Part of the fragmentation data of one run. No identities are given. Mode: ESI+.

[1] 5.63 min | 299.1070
mz  Intensity
69.072  41
95.091  38
121.067  46
135.046  27
135.116  32
137.053  65
141.037  27
147.044  25
161.063  27
161.101  39
177.052  43
177.089  31
181.039  31
188.078  30
216.024  27
230.052  34
240.098  40
240.229  66
255.220  29
258.148  37
265.202  27
269.042  40
269.081  41
270.146  48
271.106  29
281.045  25
283.091  57
284.069  100
285.104  30
286.053  38

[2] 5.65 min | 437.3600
mz  Intensity
95.087  26
109.102  22
123.118  18
135.117  18
147.119  19
149.134  20
159.118  12
163.148  47
175.149  16
177.164  23
187.149  13
189.164  100
190.168  15
191.179  63
201.165  62
203.179  64
204.186  12
215.181  26
235.171  33
241.196  19
245.152  21
247.170  25
255.212  35
259.170  30
269.226  24
273.185  17
285.184  61
286.188  12
287.200  37
299.200  27
313.216  28
339.230  12
353.249  13
391.336  30
419.146  14
421.163  15

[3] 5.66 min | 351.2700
mz  Intensity
85.031  6
93.069  6
121.100  8
123.045  8
135.117  11
141.019  11
147.119  8
151.039  7
153.058  6
159.026  9
161.134  15
173.133  5
175.111  7
177.091  14
179.035  100
189.091  15
193.050  15
199.152  6
231.090  7
231.108  10
241.196  14
259.206  42
260.206  9
267.064  8
295.061  8
297.038  8
297.076  23
299.057  6
299.082  16
299.099  19
311.054  6
313.145  18
327.116  9
327.132  9
333.234  5
337.107  12

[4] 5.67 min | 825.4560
mz  Intensity
85.028  15
141.019  23
149.045  5
159.029  22
177.040  31
189.164  6
193.159  4
201.165  4
207.174  6
219.051  6
235.169  6
249.184  4
261.061  22
261.184  5
317.051  6
335.059  16
353.072  30
397.310  11
398.312  5
409.347  20
410.350  7
437.341  100
438.343  30
439.349  6
453.336  6
454.338  10
455.351  88
456.355  30
457.358  5
613.372  9

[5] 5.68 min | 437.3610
mz  Intensity
95.086  37
121.103  18
123.116  31
135.119  17
147.119  21
161.133  17
163.149  42
175.151  17
177.165  22
189.092  41
189.165  100
190.171  24
191.181  61
201.163  64
203.179  63
215.179  33
221.151  17
229.194  20
235.169  58
241.196  24
245.152  17
247.171  21
255.210  33
259.169  35
269.229  30
271.170  19
273.186  22
285.183  72
287.199  44
299.197  22
309.072  18
313.215  30
339.234  18
391.336  21
419.158  16
421.161  28

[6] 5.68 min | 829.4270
mz  Intensity
153.019  15
261.047  27
337.069  22
375.051  100
376.056  21
438.348  25
440.357  23
457.344  15
653.347  26
653.386  40
654.371  33
775.225  30
775.272  29
793.327  16
813.328  22

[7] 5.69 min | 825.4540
mz  Intensity
85.028  10
141.019  24
159.029  25
177.040  44
189.163  6
201.167  6
203.178  6
207.174  8
219.053  9
235.173  5
261.061  18
261.183  5
317.054  5
329.254  5
335.061  16
353.072  28
354.075  7
355.115  5
397.305  10
409.347  19
410.345  7
437.341  100
438.346  38
453.337  32
454.340  40
455.351  91
456.357  32
472.352  7
613.374  8
631.382  6
648.385  5

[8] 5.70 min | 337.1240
mz  Intensity
123.044  6
137.024  60
161.099  6
173.096  41
179.034  11
201.088  4
211.070  5
229.086  17
265.123  21
267.067  5
281.118  57
282.122  14
283.060  22
283.129  5
285.077  17
293.118  59
294.122  15
309.114  100
310.116  26
311.114  5
319.096  6
321.112  34
322.114  8
323.126  12

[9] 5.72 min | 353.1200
mz  Intensity
109.065  4
123.044  5
127.038  4
151.039  100
152.043  5
153.019  11
177.092  10
179.035  66
180.036  6
189.091  65
190.094  6
201.091  14
205.085  5
229.086  28
230.091  4
283.057  7
299.056  17
311.055  88
312.058  16
313.069  9
325.070  11
325.107  9
327.123  29
328.126  6
335.090  18
335.129  5
337.107  31
338.110  5

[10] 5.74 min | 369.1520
mz  Intensity
165.055  21
189.091  10
193.050  29
201.092  9
229.086  23
351.123  100
352.127  24
353.128  4

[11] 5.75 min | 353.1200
mz  Intensity
121.028  13
123.046  52
137.061  16
151.040  82
153.026  18
153.060  12
159.030  13
163.039  24
173.096  11
179.035  100
189.094  80
191.034  18
191.108  14
193.049  21
203.068  14
205.087  48
229.085  16
254.250  13
269.082  28
283.060  70
289.074  20
299.053  19
299.088  23
300.098  12
301.064  23
301.080  22
309.111  15
311.059  48
325.111  12
327.126  29
335.095  19
335.128  39
337.115  16
338.108  13
339.085  13
339.122  55

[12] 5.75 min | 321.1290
mz  Intensity
119.085  4
153.016  5
239.074  7
265.053  16
266.056  4
267.065  100
268.064  6
269.046  40
269.076  10
269.097  6
282.051  7
283.061  17
295.060  36
297.080  19
305.173  5
310.040  35
310.052  61

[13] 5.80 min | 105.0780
mz  Intensity
65.038  14
66.034  4
69.073  5
77.039  45
78.040  5
79.054  100
80.059  14
103.053  72

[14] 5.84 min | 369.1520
mz  Intensity
191.108  5
255.063  6
285.077  51
286.079  9
299.129  7
313.071  100
313.114  6
313.143  8
314.075  22
315.077  5
327.121  5
341.138  11
351.124  7

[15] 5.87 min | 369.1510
mz  Intensity
153.056  5
189.092  11
191.109  4
215.108  8
285.077  4
297.076  100
298.080  19
299.090  6
301.070  18
313.070  29
329.170  6
351.123  7
353.140  16
354.139  4

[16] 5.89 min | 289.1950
mz  Intensity
95.090  22
97.098  12
107.051  12
109.105  18
119.086  24
121.101  14
123.046  21
123.117  13
131.084  16
135.079  22
137.098  22
139.040  39
145.101  14
147.083  21
147.116  13
149.024  13
149.098  20
159.082  81
161.096  19
171.110  14
173.095  20
173.133  18
177.094  14
185.095  17
191.143  24
215.146  26
229.197  12
233.154  66
249.047  22
249.109  17
251.047  17
253.158  22
271.171  100
272.165  93
273.178  22
275.202  81

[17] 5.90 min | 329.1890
mz  Intensity
85.068  17
109.098  36
118.067  20
119.041  18
119.051  100
133.101  33
135.078  19
139.041  17
139.113  23
149.065  20
149.096  24
157.098  17
157.107  26
166.094  16
173.133  19
174.103  22
179.034  32
179.133  16
185.099  25
202.090  17
211.149  19
233.126  18
240.272  24
245.858  25
247.135  22
255.067  33
257.157  19
271.102  18
311.053  41
315.190  35

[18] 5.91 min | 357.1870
mz  Intensity
123.045  39
153.056  9
165.055  23
179.071  7
191.071  4
221.118  38
222.121  7
235.134  10
289.107  7
301.108  100
302.110  19

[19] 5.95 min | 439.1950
mz  Intensity
149.133  4
173.100  4
189.091  25
189.170  4
190.097  6
191.109  7
191.186  6
203.182  5
205.086  8
235.168  6
338.307  7
349.105  4
352.129  4
365.102  29
365.139  6
366.100  5
367.118  100
368.120  22
369.134  6
407.240  13
421.166  12
423.181  17
423.358  4

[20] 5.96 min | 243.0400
mz  Intensity
72.044  100
76.021  14
88.021  4
133.053  17
136.022  10
147.055  4
149.031  18
150.004  5
153.979  73
154.985  16
155.974  7
162.079  49
163.083  8
164.042  32
178.058  11
179.064  92
180.066  16
181.059  4
194.049  8
195.059  39
196.057  4
197.968  13
225.013  9

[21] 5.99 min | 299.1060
mz  Intensity
105.069  18
111.009  14
123.040  21
135.046  41
137.056  19
137.066  24
141.054  47
147.046  27
149.060  20
153.054  37
159.045  100
161.061  34
175.038  41
175.155  14
177.052  19
178.062  82
179.064  21
191.073  12
215.071  34
227.064  12
229.085  14
240.228  15
243.066  28
253.083  17
256.074  35
257.080  15
268.071  20
271.060  35
271.098  98
281.039  16
281.077  26
282.079  14
283.200  15
284.069  36
285.025  12
285.069  22

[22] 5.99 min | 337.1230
mz  Intensity
137.024  6
155.086  6
163.038  4
173.097  46
213.090  5
229.087  8
233.082  5
239.070  6
267.064  7
281.118  65
282.120  16
283.060  19
284.069  4
291.099  9
295.057  10
309.112  100
310.115  23
311.126  11
321.111  12

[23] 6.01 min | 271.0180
mz  Intensity
72.045  100
73.048  4
165.979  8
225.945  14

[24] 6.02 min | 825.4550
mz  Intensity
141.019  16
159.029  18
177.040  14
261.185  5
317.050  12
335.061  6
353.072  9
397.310  9
409.345  9
425.342  9
437.341  57
438.344  20
455.352  100
456.355  36
457.359  6
613.371  8

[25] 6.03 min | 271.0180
mz  Intensity
72.045  100
73.048  5
165.979  8
225.945  14

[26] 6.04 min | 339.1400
mz  Intensity
123.045  35
135.044  21
139.039  28
151.039  29
163.039  38
173.096  31
177.092  36
189.091  5
201.092  14
203.071  19
205.088  5
211.075  8
229.086  93
230.090  17
240.231  14
283.095  11
311.127  98
312.131  19
321.114  100
322.113  22
323.119  6

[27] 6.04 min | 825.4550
mz  Intensity
85.029  5
141.019  11
159.030  18
177.041  9
215.183  5
289.218  4
317.051  14
335.065  4
353.069  6
397.306  7
409.343  10
425.342  11
437.341  63
438.349  18
453.332  6
454.340  14
455.351  100
456.356  33
457.360  7
613.372  9
649.395  4

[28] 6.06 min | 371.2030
mz  Intensity
149.060  15
151.076  10
153.055  63
154.059  6
165.055  23
177.055  9
205.122  23
206.125  4
315.123  100
316.126  22

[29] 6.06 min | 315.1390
mz  Intensity
119.048  6
123.080  5
149.060  98
150.065  10
151.075  22
153.055  100
154.059  11
163.077  19
165.054  19
165.091  5
175.076  18
177.056  13
177.090  5
179.072  5
234.907  6

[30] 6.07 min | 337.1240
mz  Intensity
107.050  27
107.083  23
121.066  24
123.044  49
139.036  23
147.046  39
149.024  54
151.040  39
163.039  24
173.097  78
189.091  48
203.068  69
205.083  28
229.085  69
249.057  27
267.097  24
269.043  39
281.077  24
281.117  36
283.063  29
283.094  27
285.066  23
295.131  66
309.113  70
310.119  37
311.122  50
311.138  38
319.094  50
321.114  100
322.121  30
323.133  71

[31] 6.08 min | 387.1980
mz  Intensity
105.070  46
123.045  31
149.023  20
149.060  28
151.039  10
167.070  4
179.072  5
193.086  11
203.070  15
205.086  5
251.128  100
252.131  13
265.142  29
277.140  5
283.096  19
303.124  6
315.122  65
316.125  14
335.129  16
349.179  15

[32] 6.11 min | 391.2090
mz  Intensity
95.089  7
109.102  13
149.024  90
151.039  23
161.024  7
171.101  10
189.094  6
191.098  25
193.087  8
203.070  100
205.087  8
207.102  9
215.104  7
218.047  7
225.111  18
273.129  7
283.097  43
294.067  19
315.152  9
321.083  7
323.072  12
335.091  15
335.130  43
335.153  24
349.128  7
349.173  12
349.189  7
351.185  9
359.177  32
359.195  18
360.190  7
361.064  12
365.174  10
373.211  7

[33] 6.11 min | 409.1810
mz  Intensity
133.060  21
149.021  24
173.095  56
174.102  24
175.112  62
185.098  21
189.091  100
190.093  34
203.071  21
205.086  67
206.091  32
207.103  27
231.134  23
232.109  28
237.084  26
289.106  46
307.142  21
311.055  29
326.076  69
335.122  36
351.149  24
365.097  33
371.181  23
379.121  55
390.182  32
391.187  38
393.099  32
394.198  41

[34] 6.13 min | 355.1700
mz  Intensity
153.055  100
154.058  10
189.092  63
190.095  9

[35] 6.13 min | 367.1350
mz  Intensity
137.059  14
147.043  6
153.053  18
165.053  30
166.055  5
175.113  6
177.058  6
179.071  12
187.076  5
189.092  34
190.089  7
191.065  8
201.093  5
205.123  8
215.104  7
219.103  9
245.072  5
285.075  7
295.058  4
297.073  9
299.056  100
299.093  15
311.088  13
313.035  8
313.069  33
314.076  10
315.127  21
333.210  13
351.096  4
351.125  32
352.126  8
353.108  9
353.137  4

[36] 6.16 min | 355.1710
mz  Intensity
153.055  100
154.057  9
189.092  59
190.096  8
191.108  6
215.106  5
299.055  10
299.088  5
301.076  5

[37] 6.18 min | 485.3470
mz  Intensity
119.088  13
173.134  15
175.154  17
189.170  19
191.178  19
205.162  13
214.982  12
215.141  15
217.159  16
221.155  14
233.153  12
261.142  26
261.155  20
275.008  35
287.200  12
315.189  13
349.008  100
350.012  26
421.312  24
422.312  12
437.342  20
438.345  15
439.309  31
467.313  51
468.322  19
469.324  15

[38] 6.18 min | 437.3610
mz  Intensity
95.086  23
135.118  16
149.132  32
161.133  14
163.149  33
175.148  16
177.164  26
189.093  22
189.164  100
190.166  14
191.179  30
201.164  87
203.180  89
215.180  36
217.195  21
229.195  18
235.169  37
241.198  18
243.209  42
247.169  18
249.185  14
255.213  23
259.170  38
269.228  23
273.185  19
285.185  26
287.202  47
299.201  51
301.224  16
313.215  14
365.103  47
367.119  96
383.115  20
391.334  49
421.166  31
423.179  34

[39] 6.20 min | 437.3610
mz  Intensity
95.085  5
163.148  5
189.164  13
191.178  4
201.166  11
203.179  12
215.180  5
243.211  4
285.183  4
287.200  5
299.201  7
365.102  100
366.106  17
367.117  25
383.112  11
391.333  7
421.164  53
422.168  15
423.177  14

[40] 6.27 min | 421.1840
mz  Intensity
189.092  17
191.111  5
203.072  6
313.071  11
351.124  5
365.102  81
366.104  20
367.116  100
368.120  21
369.133  22
375.160  5
405.165  10
407.186  6

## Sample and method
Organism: Camellia sinensis
Material: green tea
Title: Interlaboratory Comparison of Untargeted Mass Spectrometry Data Uncovers Underlying Causes for Variability
Tags: natural products, green tea, comparison
MassIVE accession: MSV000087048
